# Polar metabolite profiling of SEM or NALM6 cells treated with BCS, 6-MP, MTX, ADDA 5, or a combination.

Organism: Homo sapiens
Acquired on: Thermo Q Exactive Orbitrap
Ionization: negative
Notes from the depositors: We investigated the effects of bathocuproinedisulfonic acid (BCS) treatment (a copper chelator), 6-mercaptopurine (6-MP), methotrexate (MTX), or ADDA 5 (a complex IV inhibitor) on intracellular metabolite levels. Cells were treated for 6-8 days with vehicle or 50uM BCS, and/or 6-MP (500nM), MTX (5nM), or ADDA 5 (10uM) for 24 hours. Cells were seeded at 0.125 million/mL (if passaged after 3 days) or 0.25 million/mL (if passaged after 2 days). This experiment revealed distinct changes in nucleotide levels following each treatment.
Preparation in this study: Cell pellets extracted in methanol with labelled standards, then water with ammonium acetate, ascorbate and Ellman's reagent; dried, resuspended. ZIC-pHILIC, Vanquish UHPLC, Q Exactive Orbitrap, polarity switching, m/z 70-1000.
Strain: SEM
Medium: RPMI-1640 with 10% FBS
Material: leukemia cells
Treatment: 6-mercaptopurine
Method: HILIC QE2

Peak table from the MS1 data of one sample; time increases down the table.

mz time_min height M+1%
173.008 5.53 2.3e6 -
228.009 5.53 2.0e6 -
176.985 5.53 1.8e6 -
229.975 5.53 1.7e6 -
258.186 5.55 5.2e5 -
259.971 5.55 2.2e6 -
153.990 5.55 1.9e6 -
259.966 5.55 1.8e6 -
173.027 5.55 1.6e6 -
395.758 5.55 8.7e5 -
184.962 5.58 1.8e6 -
82.996 5.58 1.8e6 -
140.992 5.58 1.7e6 -
242.005 5.58 1.3e6 -
153.947 5.60 1.8e6 -
151.995 5.60 1.6e6 -
108.004 5.60 1.5e6 -
263.992 5.60 9.8e5 -
307.126 5.62 2.2e6 -
243.990 5.62 2.1e6 -
394.765 5.65 2.1e6 -
153.989 5.65 2.3e6 -
259.872 5.65 1.2e6 -
233.977 5.68 2.3e6 -
257.951 5.68 2.2e6 -
212.018 5.68 2.2e6 -
76.748 5.68 1.7e6 -
200.984 5.68 1.7e6 -
139.031 5.68 1.6e6 -
258.016 5.68 1.5e6 -
289.983 5.68 1.5e6 -
156.002 5.68 1.4e6 -
174.015 5.68 1.2e6 -
215.988 5.70 2.3e6 -
164.019 5.70 2.0e6 -
207.983 5.70 2.0e6 -
168.047 5.70 2.0e6 -
198.015 5.70 1.9e6 -
244.007 5.70 1.9e6 -
176.985 5.70 1.9e6 -
147.016 5.70 1.8e6 -
148.995 5.70 1.7e6 -
258.024 5.70 1.7e6 -
309.993 5.70 1.5e6 -
352.981 5.70 1.4e6 -
178.988 5.70 1.3e6 -
126.987 5.70 1.3e6 -
396.177 5.70 1.0e6 -
259.868 5.70 9.4e5 -
625.952 5.72 2.1e6 -
395.166 5.72 1.8e6 -
426.938 5.72 1.7e6 -
306.845 5.72 1.4e6 -
184.024 5.72 2.5e6 -
257.955 5.72 2.4e6 -
243.985 5.72 2.3e6 -
155.977 5.72 1.2e6 -
247.977 5.72 1.0e6 -
246.985 5.74 2.2e6 -
307.130 5.74 1.9e6 -
261.990 5.74 1.0e6 -
258.087 5.77 1.9e6 -
258.012 5.77 1.2e6 -
475.003 5.80 1.8e6 -
395.760 5.81 6.9e5 -
257.867 5.82 1.7e6 -
233.978 5.82 1.4e6 -
333.043 5.84 1.1e6 -
339.083 5.84 6.7e5 -
182.011 5.84 2.3e6 -
379.978 5.84 1.7e6 -
367.006 5.84 1.6e6 -
213.983 5.84 1.2e6 -
258.028 5.84 1.2e6 -
257.931 5.84 1.1e6 -
76.748 5.84 9.4e5 -
257.939 5.84 8.6e5 -
258.876 5.84 7.4e5 -
146.008 5.87 3.8e5 -
398.956 5.91 2.4e6 -
426.938 5.91 2.1e6 -
395.181 5.91 1.8e6 -
301.011 5.91 1.4e6 -
436.045 5.91 1.1e6 -
378.970 5.91 9.3e5 -
382.966 5.91 7.0e5 -
310.977 5.91 6.0e5 -
271.035 5.91 4.2e5 -
137.106 5.92 2.5e6 -
245.016 5.92 2.4e6 -
395.169 5.92 1.8e6 -
277.944 5.92 1.6e6 -
259.972 5.92 1.0e6 -
212.076 5.92 1.0e6 -
641.945 5.92 9.2e5 -
168.014 5.92 7.6e5 -
183.989 5.92 6.5e5 -
136.053 5.92 6.4e5 -
153.947 5.92 5.1e5 -
288.975 5.92 3.1e5 -
